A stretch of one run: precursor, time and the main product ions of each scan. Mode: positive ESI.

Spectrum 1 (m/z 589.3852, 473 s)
m/z	height
91.0551	5
105.0739	6
119.0834	5
137.0608	6
147.1121	5
159.1262	6
165.1605	5
178.1416	6
196.0996	9
197.1073	8
199.1077	12
283.0794	7
297.1894	6
305.1859	5
307.2238	100
308.1403	7
308.2271	18
320.9944	5
331.1576	5
336.2457	5
372.2839	5
586.3882	7

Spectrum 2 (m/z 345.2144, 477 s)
m/z	height
115.0566	33
123.1212	36
127.1202	38
143.0881	50
144.0847	30
157.1020	31
161.0966	43
173.1307	30
174.1410	35
189.1620	53
191.1455	32
203.1414	58
218.1255	34
235.1760	31
247.1673	32
258.1976	42
304.2153	30
307.2221	51
315.2003	38
327.2547	32
329.2457	50
343.2228	100

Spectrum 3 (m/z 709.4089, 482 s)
m/z	height
211.1078	5
235.1318	5
246.1493	5
279.1001	6
343.2252	10
345.2401	100
346.2453	38
347.2534	11
349.2726	9
362.9272	5
379.2878	7
387.2150	66
388.2140	11
390.2577	5
395.2414	6
405.2583	8
407.2594	5
423.1883	6
430.2613	5
461.2433	5
479.2897	5
557.2980	6

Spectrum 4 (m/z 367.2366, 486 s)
m/z	height
100.1128	14
131.0910	21
143.0859	11
161.0947	12
173.0978	13
195.1379	11
196.1372	12
197.0913	11
199.1481	20
200.1560	20
213.1329	11
223.1485	12
287.1984	15
303.2650	100
304.2646	22
317.1971	11
321.0903	12
344.7439	12
346.2279	18
346.3600	14
365.1406	11
365.2643	22

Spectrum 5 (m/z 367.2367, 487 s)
m/z	height
107.0839	12
121.0702	8
131.0857	18
143.0839	8
149.0959	16
171.1219	7
181.1014	10
183.1123	8
195.1363	17
196.1399	16
199.1472	13
223.1490	9
241.1608	11
245.1448	8
282.1592	7
287.1986	11
302.1795	8
303.2657	100
304.2675	11
305.2809	11
312.1621	8
365.1288	9

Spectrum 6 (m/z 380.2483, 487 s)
m/z	height
159.0758	35
160.1138	46
161.0997	53
163.0068	54
164.1544	50
177.1602	40
207.1342	40
207.1801	62
217.1951	45
228.0891	50
235.2018	38
252.1499	47
267.2103	46
286.1837	36
317.1575	46
321.1722	49
339.2360	37
347.3381	41
359.2141	45
360.2556	53
377.2609	100
378.2641	71

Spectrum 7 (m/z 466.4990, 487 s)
m/z	height
105.0676	68
173.1292	53
212.0972	68
215.0162	65
220.1873	56
243.2824	74
252.0520	65
287.0932	57
307.2220	67
319.2639	64
326.9527	60
330.9037	57
334.2416	56
342.8624	67
366.7114	51
377.4102	100
379.1437	78
391.2008	58
404.2022	58
410.2767	53
411.1597	71
463.3029	67

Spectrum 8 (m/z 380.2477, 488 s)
m/z	height
107.0942	42
157.1595	38
158.9654	38
203.0797	44
217.0955	39
232.0827	36
238.0817	39
243.9470	38
250.0830	100
256.2100	40
301.1470	40
303.2734	36
305.2124	39
315.2243	47
321.2970	47
325.6948	44
347.2254	42
360.8790	42
362.2220	36
366.3762	44
377.2584	37
378.2672	43

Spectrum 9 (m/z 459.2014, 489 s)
m/z	height
139.0757	71
155.1160	68
156.0938	59
171.1194	81
174.1359	58
209.1521	51
309.0765	69
319.2516	50
331.0811	64
373.2591	49
380.2642	53
384.1906	82
396.3212	51
400.2321	50
413.2278	100
417.2170	50
440.1801	68
441.3831	68
444.1880	58
456.2782	68
457.3044	58
457.4008	58

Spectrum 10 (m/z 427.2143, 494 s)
m/z	height
90.9771	6
96.9961	5
109.0612	5
115.0396	5
149.0633	5
189.0116	7
191.0851	6
194.1084	5
216.0940	5
301.1408	31
302.1451	13
312.2957	5
342.1995	5
348.2545	6
349.2677	7
350.2757	6
376.3056	5
384.1887	5
385.8322	5
388.2058	5
425.2863	100
425.3752	13

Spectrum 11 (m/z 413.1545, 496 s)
m/z	height
123.1147	7
139.9923	8
171.1142	7
211.9843	7
235.2873	8
243.1367	9
273.0286	100
274.1628	8
283.0356	6
314.2185	7
315.1961	8
325.2786	7
331.2659	7
335.2319	7
347.2160	6
349.2744	10
355.2360	8
371.1657	6
379.2214	9
382.2611	7
409.8539	9
411.2547	6

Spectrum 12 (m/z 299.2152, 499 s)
m/z	height
95.0858	9
109.0674	10
109.1007	9
110.1046	9
117.0681	10
120.0981	11
121.1002	21
123.1235	10
133.0966	10
173.1328	14
182.1092	10
207.2259	10
213.1626	13
215.1810	100
216.1800	26
235.2171	10
240.1954	9
257.2456	10
267.9231	10
281.2243	21
283.2343	9
297.1685	9

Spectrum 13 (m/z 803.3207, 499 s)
m/z	height
109.0654	9
166.1359	11
201.1282	9
273.0281	45
274.0446	12
278.1092	15
327.1974	9
375.2875	8
384.2240	8
411.2404	13
413.1830	100
413.2343	9
413.2605	16
414.1861	18
415.2795	12
431.1917	12
471.3643	10
543.1987	8
550.3070	9
589.4218	8
781.2048	8
799.5392	12

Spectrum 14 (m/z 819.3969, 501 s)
m/z	height
171.0103	9
218.0701	10
226.9520	16
248.1729	9
272.9455	9
273.0342	11
317.1393	25
368.2315	14
369.2318	9
388.8478	10
408.2286	9
427.1674	15
427.2510	15
429.1781	21
429.2627	100
430.2660	32
431.3430	10
448.2144	9
487.1968	10
487.3066	9
817.4545	10
817.5197	20

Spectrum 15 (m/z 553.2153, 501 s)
m/z	height
158.9580	23
173.0739	24
194.1030	21
227.0028	23
232.9251	26
238.1309	24
239.1359	21
282.2295	30
282.9185	23
293.2103	21
327.1471	25
335.1190	21
356.2717	23
385.1294	28
413.1956	24
421.8587	25
460.1965	26
539.3016	23
546.8776	21
549.3742	31
550.3539	27
551.3409	100

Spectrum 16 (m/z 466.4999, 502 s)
m/z	height
129.9874	80
155.1012	55
156.0218	94
157.0050	76
158.9605	62
207.0800	61
209.0486	55
235.1317	56
239.1482	64
247.9126	77
251.0440	74
259.9431	74
265.9670	53
295.9523	100
364.2469	55
397.2012	67
403.2870	82
417.8270	88
419.3004	70
427.2328	58
463.3431	61
463.7856	53

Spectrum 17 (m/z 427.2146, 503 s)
m/z	height
107.0839	26
109.0964	26
139.0780	28
149.0219	26
188.1072	37
197.9552	28
226.9520	58
271.2123	26
282.9249	26
299.2365	29
305.1053	27
314.2535	26
315.1205	45
347.2556	100
348.2600	60
370.2821	29
386.2386	28
390.3433	26
396.3052	30
424.4599	30
425.3675	42
425.4496	27

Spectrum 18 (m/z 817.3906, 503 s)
m/z	height
109.0638	10
165.1269	8
181.0608	8
306.1000	8
312.1761	10
368.2256	30
369.2294	14
385.2617	8
413.1893	7
413.3246	9
427.2436	100
428.2476	38
429.1574	13
429.2608	42
430.2751	8
437.2563	9
445.2031	8
454.2586	8
470.2502	8
475.9450	8
770.4283	8
815.5071	12

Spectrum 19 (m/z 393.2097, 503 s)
m/z	height
95.0524	7
127.1113	4
143.0501	4
149.0254	6
152.0705	5
153.0682	9
162.8797	4
175.0166	4
195.1047	4
215.0299	8
219.1404	4
233.0361	8
251.0472	100
252.0504	33
253.0441	5
253.1428	4
269.0592	4
288.9975	4
325.2017	4
342.2509	4
391.1927	4
393.2106	12

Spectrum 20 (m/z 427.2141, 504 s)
m/z	height
142.0998	19
165.0195	18
167.1013	20
203.0994	17
219.1432	20
220.9287	17
226.9501	25
236.0353	19
244.1239	21
259.0870	20
276.2020	19
288.9154	20
311.2917	33
315.1151	40
317.1378	23
332.6610	23
346.2671	27
347.2527	100
348.2557	31
378.1910	22
388.2038	19
405.2104	23

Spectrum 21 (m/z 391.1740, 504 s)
m/z	height
141.0724	3
149.0225	5
152.0662	7
153.0704	12
175.0168	4
193.0260	2
205.0633	2
208.0743	2
233.0336	3
233.1131	2
234.0479	2
251.0468	100
252.0503	19
253.0551	3
256.1524	2
269.0576	4
373.3010	2
389.2626	5
389.3924	3

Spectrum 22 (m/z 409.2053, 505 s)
m/z	height
133.0881	16
136.1141	10
149.0219	10
153.0725	16
156.1335	10
168.0749	13
183.1172	11
201.1675	10
222.2169	12
251.0464	100
252.0480	28
255.1281	12
273.0273	29
275.9342	12
279.2290	11
288.0984	10
294.0861	15
346.3189	12
349.1719	16
365.2343	11
372.1756	12
376.0545	10

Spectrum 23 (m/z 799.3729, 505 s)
m/z	height
158.0310	7
158.9678	9
175.1137	6
220.9419	7
233.0645	7
251.0446	9
273.0287	28
308.2269	7
327.2258	7
368.2251	7
371.2971	7
376.3516	8
386.2332	9
391.2029	12
409.2338	10
411.2177	8
412.4796	6
413.1854	100
413.2622	8
414.1868	26
473.2619	8
797.5148	11

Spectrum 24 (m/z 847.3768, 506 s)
m/z	height
142.0832	12
157.0945	12
215.1153	12
226.9426	17
231.1005	12
249.0413	12
342.2104	15
362.1876	13
413.1852	12
424.1914	19
425.1974	14
429.2621	12
430.2661	14
436.2898	12
448.2210	16
457.2882	13
685.3656	29
686.3725	23
687.3672	12
767.4462	100
768.4474	51
769.4393	29

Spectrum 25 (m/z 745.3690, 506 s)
m/z	height
127.8930	3
185.8899	4
214.1767	3
273.0289	20
277.1121	3
283.1324	3
345.2350	4
355.2272	100
356.2320	20
357.2299	9
359.2747	6
366.8178	4
377.2090	3
411.2845	3
412.2574	3
413.1848	52
414.1868	8
427.2396	4
466.5385	7
477.2392	3
742.4733	4
743.4108	6

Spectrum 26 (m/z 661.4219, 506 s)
m/z	height
117.0692	11
125.1227	10
134.0939	10
135.1179	9
137.1327	9
161.1147	10
180.1026	20
185.1501	10
207.1119	62
208.1160	20
226.9489	9
271.0779	14
292.0630	10
303.1692	10
320.2029	9
331.2261	9
429.2927	10
443.3262	14
489.3683	100
490.3707	46
491.3778	16
658.3977	10

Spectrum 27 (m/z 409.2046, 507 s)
m/z	height
105.0716	10
135.0046	12
141.1646	10
143.0929	9
149.0219	9
153.1252	9
162.0353	9
228.1731	12
234.1045	10
251.0485	100
252.0531	10
255.1886	11
273.0327	31
275.1582	10
294.1987	10
314.1229	8
317.0493	10
352.1300	9
368.3130	8
371.1631	17
383.2921	8
384.2392	8

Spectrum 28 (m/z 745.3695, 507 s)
m/z	height
197.0997	3
223.1316	3
235.1683	3
241.0379	3
273.0284	9
274.0262	3
319.2640	5
351.2610	2
355.2279	100
355.8174	2
356.2303	25
357.2269	9
358.2223	5
413.1843	36
413.8226	3
414.1872	8
415.1897	3
419.2755	3
454.2025	3
461.8154	3
462.2003	3
741.6015	3

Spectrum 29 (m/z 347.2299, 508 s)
m/z	height
109.1007	28
119.0842	23
149.0949	19
153.0884	27
165.1577	22
167.9951	32
194.0669	28
238.0603	24
239.2371	45
240.2355	23
260.1388	20
303.2284	21
310.2424	21
325.2068	22
345.2402	100

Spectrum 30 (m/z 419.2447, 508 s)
m/z	height
127.1091	78
161.0922	73
182.9694	80
184.9771	66
215.1038	80
251.0392	71
261.1248	68
295.1826	64
306.9362	71
314.9807	76
329.1797	63
339.2838	66
355.2352	63
360.2547	78
364.1785	100
371.2554	64
391.8781	68
414.3084	68
414.4461	61
416.2423	86
417.1927	63
417.3154	97

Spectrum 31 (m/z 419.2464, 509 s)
m/z	height
149.0243	51
169.0978	42
216.9223	90
251.0504	100
289.1394	42
307.2671	40
318.9686	62
325.3032	59
333.3145	43
343.2305	47
344.1674	42
356.2336	44
359.2552	49
360.2552	44
361.2718	45
368.6872	49
372.9090	52
377.2321	42
379.3293	53
416.2337	54
417.1954	82
417.2558	46

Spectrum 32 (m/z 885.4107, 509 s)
m/z	height
172.0809	13
210.1399	15
226.9571	13
308.8874	14
318.2158	14
366.2121	13
389.2511	18
493.2790	13
494.5594	27
495.2915	12
495.5719	13
500.8951	13
504.1916	13
536.3203	13
553.2522	18
591.2547	17
609.2670	14
723.4088	16
782.3521	13
805.4798	100
806.4875	40
807.4846	25

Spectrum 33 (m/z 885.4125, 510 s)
m/z	height
166.1279	13
173.0164	14
226.9537	15
249.2013	17
362.1912	14
368.2212	12
425.1907	13
429.1753	12
492.3823	13
492.8857	13
495.3578	13
495.5753	20
496.3015	12
497.3906	13
531.2272	19
609.3173	15
660.2910	14
723.4137	14
805.4794	100
806.4905	19
807.4783	53
823.4911	14

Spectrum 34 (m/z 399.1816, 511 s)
m/z	height
53.0308	82
128.1475	57
188.1565	70
197.1331	62
243.1242	57
254.2108	75
279.1129	70
285.1649	64
305.2134	59
311.3015	62
314.6700	75
321.2328	61
347.1379	66
355.2615	100
373.2053	65
373.8859	62
374.1706	60
380.2991	64
381.2502	61
396.2961	69
397.2421	82
397.3117	84

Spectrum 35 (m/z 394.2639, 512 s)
m/z	height
135.1157	33
137.0560	38
145.1039	30
154.0696	28
169.0566	28
171.1220	41
210.0738	29
214.1681	30
224.9690	33
227.1436	43
233.1875	32
251.0486	76
252.0501	100
257.2109	31
271.1502	32
285.2018	38
305.2089	59
325.7020	41
351.3542	30
362.2181	38
376.2555	30
392.2715	30

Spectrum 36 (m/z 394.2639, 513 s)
m/z	height
149.0269	89
164.9634	51
193.1257	48
203.1053	50
223.0959	47
233.1858	78
243.2111	50
249.7924	50
251.0420	77
252.0503	95
272.1470	47
306.1176	44
329.2013	44
337.1367	50
338.7451	54
343.2235	55
351.1454	52
362.6954	44
375.2836	50
391.1987	55
391.2804	70
392.2843	100

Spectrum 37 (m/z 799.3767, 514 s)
m/z	height
233.1100	36
316.1802	36
358.2325	50
377.1793	43
391.2143	76
392.2239	39
394.2892	51
398.2221	100
411.4013	37
413.1816	65
423.1901	46
424.1947	39
464.1888	64
577.4218	37
601.3240	39
755.4667	40
781.4226	71
782.4293	72
783.4874	37
795.5651	39
796.5239	38
797.5468	85

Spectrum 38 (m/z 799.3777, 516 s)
m/z	height
202.1201	34
226.9529	30
316.1817	35
358.2326	96
359.2386	48
362.1779	65
363.1686	30
380.2162	34
390.2058	32
391.2129	59
398.2243	64
413.1825	100
423.1837	59
424.1988	61
446.1737	49
464.1913	78
465.1891	30
481.3854	31
631.3131	35
755.4868	32
781.4210	53
782.4357	48

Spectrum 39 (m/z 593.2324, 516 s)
m/z	height
170.0485	52
178.0827	79
187.1097	97
258.9556	58
307.2180	58
374.2739	64
391.2828	58
394.7379	58
395.2361	59
420.8817	46
447.1525	48
460.2212	100
495.1894	58
504.2488	52
524.9407	61
527.3182	56
533.2579	88
533.3615	55
534.2578	88
555.4378	56
590.4089	64
591.4051	68

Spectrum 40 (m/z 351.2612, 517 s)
m/z	height
99.0802	21
107.0505	65
163.1414	19
197.1917	23
213.1807	18
218.1431	21
222.1933	19
236.2463	23
247.2550	19
273.2245	19
281.2508	20
286.2207	25
293.2834	32
303.2318	48
308.2230	20
322.1498	19
333.2746	38
334.2088	22
348.2592	21
349.1822	100
349.2566	36
349.3506	18

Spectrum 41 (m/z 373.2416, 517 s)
m/z	height
165.0247	49
171.1193	59
174.9691	52
175.1217	71
189.0143	56
209.0858	63
225.1181	62
255.2236	48
295.1961	64
315.1535	60
328.3462	48
329.1218	60
332.0192	52
332.2295	62
334.2888	74
335.2534	100
344.3300	55
352.3504	88
353.1463	53
353.2473	63
371.1603	85
371.2552	100

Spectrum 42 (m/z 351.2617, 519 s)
m/z	height
107.0476	13
137.0932	15
139.1461	13
146.0929	15
156.1485	14
171.1406	14
179.1092	14
181.1600	13
227.1436	14
233.0647	16
247.0830	14
256.2354	16
291.2273	15
303.2377	27
311.2946	20
333.2750	37
335.2317	14
335.3009	14
349.1853	100
349.2297	28
349.2694	47
349.3618	15

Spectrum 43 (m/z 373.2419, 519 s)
m/z	height
65.0334	76
133.0882	72
137.0420	93
159.1235	87
162.0961	80
164.0320	89
175.0191	93
197.0047	70
197.9832	72
230.0524	67
244.2142	72
255.2332	76
265.2626	78
269.1423	100
302.1656	83
311.1892	76
321.2078	70
335.2779	83
355.1720	74
358.2495	83
371.2112	81
371.2610	94

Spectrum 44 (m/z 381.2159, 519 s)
m/z	height
196.0285	86
202.1339	65
213.0254	98
218.1461	100
242.9660	61
251.1274	65
251.1778	77
281.2275	61
293.1079	72
301.2084	79
307.2255	77
314.2113	65
351.2274	81
360.2594	79
361.3099	65
378.2560	70
379.3258	74

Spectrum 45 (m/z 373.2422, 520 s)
m/z	height
129.0657	21
151.1547	27
174.0833	28
185.0879	30
245.0886	21
255.1823	23
259.1640	21
265.2520	44
271.2385	21
283.2683	26
305.1505	22
311.1224	22
311.1681	23
313.2062	44
318.0528	23
326.2802	21
333.2675	22
334.1942	27
356.1437	28
358.3058	23
371.2541	100
371.3203	28

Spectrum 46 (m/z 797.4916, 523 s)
m/z	height
177.0891	41
223.1345	24
245.1484	38
257.1519	58
263.0960	24
273.1489	24
285.1850	31
287.2044	23
299.2003	32
301.2078	30
336.2508	49
344.2564	39
345.2541	31
358.2358	38
359.2348	37
395.2736	48
400.2258	100
413.2686	44
547.3820	24
579.4129	24
779.5396	27
793.4365	23

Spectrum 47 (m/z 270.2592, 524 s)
m/z	height
111.0817	38
113.1419	49
133.1043	47
135.0024	33
140.1171	58
151.1572	37
153.1203	52
154.1264	36
167.1477	47
175.1473	35
179.1731	39
181.1563	40
195.1831	52
201.1846	40
209.1895	36
231.1007	41
233.2293	100
234.2368	37
251.1999	38
251.2347	35
252.2342	39
255.1633	39

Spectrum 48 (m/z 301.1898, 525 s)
m/z	height
95.0562	5
117.0886	4
122.1035	5
131.0850	5
143.1072	5
166.1691	5
187.1670	5
201.1876	5
206.1818	6
207.1800	5
211.1536	4
212.2391	4
225.1539	5
239.1449	4
239.2383	12
240.2375	26
241.2441	10
257.2473	29
258.2513	100
259.2519	13
275.2571	7
276.2596	16

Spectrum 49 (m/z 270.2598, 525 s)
m/z	height
102.0992	52
108.0889	47
111.1152	39
123.1190	50
125.0894	46
128.1519	53
142.1212	100
147.1312	46
149.1288	41
153.1326	52
158.9603	55
165.1653	58
170.0954	53
189.1593	43
214.0778	48
233.2256	70
235.2169	71
251.1998	45
251.2355	89
263.0701	54
267.9132	39
268.1183	46

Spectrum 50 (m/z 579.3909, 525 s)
m/z	height
123.1146	5
175.0875	5
177.0754	8
181.0823	5
231.1097	5
239.0896	5
239.2372	5
240.1027	6
251.2124	5
263.1476	5
282.2727	6
301.2102	100
302.2109	31
303.0758	5
307.2254	5
392.2796	6
399.2932	5
559.4453	6
577.2549	5
577.3177	6
577.3640	9
577.4543	6

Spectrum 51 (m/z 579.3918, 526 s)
m/z	height
160.0483	3
161.1350	4
176.0444	4
193.0897	4
197.1219	4
200.1446	3
257.2650	3
266.0584	3
266.1478	4
301.2119	100
302.2138	22
304.1192	3
319.2283	3
320.2137	4
331.2366	4
369.3486	3
431.3505	4
490.3276	4
510.2403	3
538.2575	4
576.3226	4
577.3830	4

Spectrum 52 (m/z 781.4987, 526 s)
m/z	height
133.0652	50
140.0699	50
162.0606	65
175.0349	59
177.0907	100
179.0852	50
185.1407	51
189.1254	50
245.1593	54
259.1280	57
261.1464	48
301.2087	95
313.1794	65
347.1823	60
351.2816	77
411.2483	50
413.2640	90
433.2658	57
437.1797	73
453.3063	66
497.3361	70
524.3288	70

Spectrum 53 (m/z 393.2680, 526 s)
m/z	height
119.0906	34
127.0104	28
149.0234	29
156.9799	42
184.9962	37
185.0139	29
199.0007	44
251.0456	37
261.2437	27
313.1674	100
331.1767	89
349.1840	33
351.1798	45
351.2852	64
354.1893	32
362.3165	27
367.2073	52
390.2590	36
390.3119	29
391.2808	80
391.3384	36
393.2630	91

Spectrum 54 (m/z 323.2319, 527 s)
m/z	height
91.0530	25
97.1000	26
125.1006	35
141.0967	27
160.1138	26
175.1112	25
188.1264	52
195.1348	25
244.8614	31
253.0698	25
265.2658	26
267.1941	30
279.2361	40
280.2360	30
285.2757	43
292.1617	25
306.1663	27
308.3005	28
321.1350	28
321.1584	35
321.1971	33
321.2437	100

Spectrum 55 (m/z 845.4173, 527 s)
m/z	height
295.1915	47
313.1330	29
313.2035	83
331.2107	39
332.2187	41
335.2863	30
351.1453	29
360.2525	64
394.2406	30
399.2325	35
404.2773	32
464.1887	52
470.2378	74
481.2878	30
509.3195	29
509.3779	36
551.4333	100
621.2755	30
713.5041	34
779.5118	35
843.4165	35
843.4946	33

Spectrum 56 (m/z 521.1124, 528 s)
m/z	height
109.0663	33
223.1375	35
244.1676	33
257.2428	32
269.2501	38
271.1272	31
301.1720	100
317.1310	31
327.2693	31
342.1922	32
361.1936	33
397.1692	44
437.1757	48
449.0399	31
455.2799	34
461.2809	33
463.2957	40
483.3743	49
518.3567	35
518.8421	32
519.4585	31
519.5697	45

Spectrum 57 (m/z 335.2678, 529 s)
m/z	height
95.0892	32
136.0767	33
175.0585	32
198.9753	43
216.2577	30
257.2529	34
261.2339	33
275.2672	33
276.2252	33
285.7193	33
286.2240	33
294.2293	38
294.7266	70
295.1936	37
297.8683	37
312.2534	44
314.7474	45
325.1204	38
333.1657	33
333.2061	54
333.2256	32
333.2783	100

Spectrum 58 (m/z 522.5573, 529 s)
m/z	height
165.0860	66
197.1302	81
261.1310	66
270.3241	69
287.1200	92
303.2628	74
313.7528	68
349.2054	66
349.2798	81
351.1302	71
356.2788	69
377.2400	100
388.1960	68
416.1649	73
417.3386	66
424.3381	73
426.3774	69
481.2855	69
482.2375	68
490.4905	86
501.2204	81
519.3358	76

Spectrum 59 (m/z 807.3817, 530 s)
m/z	height
163.1464	43
203.1221	44
220.1059	45
287.1655	91
318.1085	83
319.1145	69
336.2267	77
366.2352	100
368.2022	64
368.2334	54
384.2089	50
398.2307	45
399.2393	76
400.2384	70
432.2260	75
446.1808	44
464.1895	52
467.2780	44
477.3287	44
609.3076	61
651.3192	47
789.4301	60

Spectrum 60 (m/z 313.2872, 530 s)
m/z	height
109.1017	37
111.1165	14
123.1167	11
125.1472	8
137.1336	13
149.1348	15
151.1487	20
158.9728	7
167.1759	8
179.1799	14
207.2086	7
219.2228	8
249.2555	11
267.2693	17
268.2649	9
275.2665	9
277.2884	17
293.2807	12
311.1564	8
311.2016	12
311.2260	8
311.2931	100

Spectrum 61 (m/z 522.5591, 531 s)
m/z	height
129.0770	83
153.0907	100
171.1140	78
195.1019	78
197.1302	75
207.0711	68
215.1561	66
229.0575	74
271.1467	71
308.7162	77
310.2737	95
319.2758	88
333.2673	72
335.3044	71
377.4023	86
379.2714	88
387.2284	69
454.1724	69
467.3037	77
507.5204	80
510.2851	68
519.3910	91

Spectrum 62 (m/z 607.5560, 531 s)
m/z	height
123.1190	11
141.1717	10
155.1774	9
223.1908	9
249.1072	15
253.2821	11
277.1883	10
283.2997	9
293.2854	58
294.2868	13
311.2905	21
312.3026	13
314.3109	15
359.2214	10
544.5809	10
571.5817	20
572.6559	9
587.5758	9
589.5895	100
590.5907	47
591.5967	9
605.5176	9

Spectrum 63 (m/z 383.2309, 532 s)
m/z	height
143.0883	60
160.1441	67
165.0044	57
169.1291	62
179.0667	58
181.1386	68
250.0221	58
290.9423	57
299.1817	59
310.2644	100
319.7797	64
321.2579	56
322.7824	56
325.2785	58
328.2855	59
333.2457	67
337.2164	58
340.2776	57
340.7916	56
345.7938	63
351.2551	78
369.2622	78

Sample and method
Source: Cyanobacteria
Instrument: maXis
Preparation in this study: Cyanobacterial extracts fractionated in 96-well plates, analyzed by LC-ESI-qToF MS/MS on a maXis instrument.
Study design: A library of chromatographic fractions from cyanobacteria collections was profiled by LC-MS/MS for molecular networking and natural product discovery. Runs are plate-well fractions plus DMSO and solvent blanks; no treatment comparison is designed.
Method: LC-ESI-qToF MS/MS, maXis
Title: Cyanobacteria
Accession: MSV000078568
